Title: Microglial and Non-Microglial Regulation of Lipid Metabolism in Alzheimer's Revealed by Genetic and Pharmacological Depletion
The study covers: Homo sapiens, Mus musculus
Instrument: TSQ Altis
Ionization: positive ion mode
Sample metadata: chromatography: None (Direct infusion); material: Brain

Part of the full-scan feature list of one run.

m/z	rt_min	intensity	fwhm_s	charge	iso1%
921.3	0.95	2.7e5	255	-	-
542.5	0.95	2.7e5	6	-	-
612.6	0.95	2.5e5	251	-	-
605.0	0.95	5.1e5	8	-	-
555.9	0.95	4.3e5	6	-	-
734.9	0.95	3.8e5	4	-	-
538.8	0.95	3.6e5	6	-	-
551.8	0.95	3.5e5	10	-	-
667.3	0.95	3.4e5	270	-	-
716.6	0.95	3.3e5	7	-	-
713.8	0.95	2.9e5	261	-	-
639.6	0.95	2.8e5	247	-	-
949.3	0.95	2.6e5	11	-	-
845.5	0.96	5.1e5	256	-	-
558.3	0.96	3.8e5	3	-	-
586.6	0.96	3.8e5	4	-	-
561.3	0.96	3.5e5	5	-	-
599.0	0.96	3.4e5	6	-	-
584.4	0.96	3.2e5	4	-	-
954.5	0.96	3.0e5	258	-	-
592.6	0.96	3.0e5	4	-	-
623.6	0.96	2.6e5	261	-	-
997.6	0.96	2.5e5	252	-	-
970.0	0.96	2.5e5	9	-	-
565.2	0.97	1.2e6	20	1	50
563.3	0.97	9.0e5	3	-	-
564.2	0.97	6.0e5	5	-	-
631.4	0.97	4.5e5	298	-	-
633.5	0.97	4.2e5	10	-	-
589.7	0.97	3.8e5	5	-	-
744.9	0.97	3.0e5	247	-	-
618.7	0.97	2.9e5	245	-	-
649.3	0.97	2.8e5	246	-	-
858.0	0.97	2.7e5	247	-	-
542.0	0.98	6.2e5	3	-	-
810.8	0.98	4.5e5	2	-	-
626.5	0.98	4.5e5	249	-	-
609.3	0.98	3.9e5	271	-	-
900.7	0.98	3.9e5	259	-	-
625.0	0.98	3.8e5	247	-	-
